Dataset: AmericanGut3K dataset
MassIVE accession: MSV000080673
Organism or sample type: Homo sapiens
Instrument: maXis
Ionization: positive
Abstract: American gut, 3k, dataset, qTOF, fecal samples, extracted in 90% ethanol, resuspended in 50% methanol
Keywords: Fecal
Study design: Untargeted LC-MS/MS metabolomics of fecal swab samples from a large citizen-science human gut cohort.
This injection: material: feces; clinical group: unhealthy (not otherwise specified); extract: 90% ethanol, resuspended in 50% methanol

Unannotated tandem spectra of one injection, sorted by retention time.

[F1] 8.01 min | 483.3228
87.0456 (5)
89.0578 (7)
98.9853 (6)
115.1190 (8)
173.1372 (5)
173.1538 (7)
199.1715 (5)
228.2298 (5)
229.1957 (5)
245.1931 (7)
281.1992 (6)
292.2140 (6)
296.3224 (5)
306.2696 (4)
321.2570 (5)
465.2862 (6)
480.5516 (13)
481.3541 (19)
481.5638 (6)
483.3290 (100)

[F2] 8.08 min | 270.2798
83.0872 (13)
84.0794 (8)
113.1298 (10)
162.1261 (12)
197.0891 (10)
212.1549 (13)
270.2809 (100)

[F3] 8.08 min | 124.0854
113.9653 (4)
124.0866 (100)

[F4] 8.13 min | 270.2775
174.1176 (2)
270.2800 (100)

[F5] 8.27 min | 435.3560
80.9716 (3)
98.9843 (100)
116.9931 (15)
125.1302 (2)
135.0089 (3)
142.0845 (3)
143.1053 (3)
155.1422 (3)
170.0750 (3)
198.9921 (3)
212.9718 (4)
212.9897 (4)
216.9887 (4)
219.0241 (3)
234.9380 (3)
248.1438 (3)
264.1025 (3)
267.1806 (7)
311.2779 (3)
311.2985 (3)
375.8249 (5)
389.1186 (3)
399.3273 (3)
404.3250 (3)
419.8078 (4)
432.2154 (3)
433.3040 (12)
435.3561 (2)

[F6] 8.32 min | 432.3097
98.9838 (100)
113.0564 (6)
145.0920 (8)
152.0795 (9)
158.0777 (8)
159.1136 (5)
179.0037 (20)
185.1286 (5)
186.1133 (7)
189.0906 (7)
194.9967 (8)
198.9916 (7)
221.1151 (6)
230.2029 (7)
237.1255 (5)
247.2195 (7)
251.2359 (6)
301.0101 (6)
332.2134 (5)
335.1566 (8)
355.3011 (6)
415.2928 (9)
429.8312 (7)
430.3432 (8)

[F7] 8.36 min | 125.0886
84.0583 (15)
108.0676 (8)
125.0846 (100)

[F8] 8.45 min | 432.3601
82.0738 (5)
95.0487 (5)
98.9840 (100)
116.9933 (11)
152.0814 (10)
164.0860 (21)
165.0906 (10)
190.0985 (6)
191.1036 (21)
192.1057 (6)
194.9988 (7)
207.1068 (5)
215.1772 (7)
216.1447 (8)
229.0106 (9)
229.1672 (7)
230.9914 (6)
267.1760 (7)
283.2556 (6)
284.9822 (6)
326.3041 (5)
361.3294 (7)
362.7251 (5)
365.7254 (6)
412.3147 (5)
414.3647 (6)
415.2507 (5)
432.3602 (20)

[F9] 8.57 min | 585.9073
86.0551 (7)
95.0854 (7)
101.0737 (6)
115.0731 (10)
115.1125 (13)
117.0555 (9)
117.0919 (33)
157.1040 (5)
172.1177 (6)
173.1565 (12)
175.1318 (21)
191.0547 (5)
215.1250 (9)
222.1389 (7)
227.1983 (100)
228.2052 (21)
230.1561 (5)
233.1716 (9)
254.9225 (6)
301.2074 (7)
313.1690 (8)
333.2055 (5)
345.3526 (10)
375.2040 (6)
391.7825 (5)
502.3652 (6)
583.4127 (5)
585.9080 (13)

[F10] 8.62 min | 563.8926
117.0898 (22)
133.0845 (26)
137.1346 (22)
145.1041 (13)
146.9907 (13)
166.1266 (22)
211.2107 (17)
227.1994 (100)
228.2062 (52)
231.2203 (13)
283.2876 (15)
284.1483 (15)
301.1979 (21)
310.3075 (39)
311.2938 (40)
312.2989 (21)
435.3586 (13)
525.4650 (14)
528.4708 (13)
546.2119 (14)
547.4847 (13)
549.2098 (20)
551.2364 (16)
560.3995 (15)
560.4839 (14)
561.3226 (33)
561.4868 (49)
563.8928 (44)

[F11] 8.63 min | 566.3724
89.0540 (4)
108.0839 (4)
175.0950 (3)
175.1341 (9)
213.1609 (4)
227.1999 (28)
228.2047 (4)
232.1163 (4)
245.1780 (3)
255.2298 (9)
282.2843 (10)
283.2627 (6)
310.3052 (4)
311.3008 (10)
327.3441 (6)
411.7733 (5)
491.4043 (3)
527.4869 (4)
528.4765 (4)
542.3851 (3)
547.3533 (3)
549.4420 (5)
562.4089 (4)
563.3832 (3)
563.8998 (10)
564.3868 (9)
564.4484 (7)
566.3740 (100)

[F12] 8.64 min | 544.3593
81.0320 (17)
89.0578 (6)
117.0906 (4)
135.1186 (4)
161.1331 (4)
175.1330 (7)
185.1308 (4)
221.1460 (6)
227.2012 (28)
244.1687 (4)
247.8260 (4)
255.2331 (5)
256.2288 (3)
301.2015 (3)
303.1334 (4)
345.2938 (6)
355.2526 (5)
376.3594 (4)
389.2474 (4)
447.8165 (4)
459.3111 (4)
467.3162 (4)
486.3181 (3)
487.3150 (4)
527.4671 (4)
540.2528 (4)
541.3992 (7)
544.3637 (100)
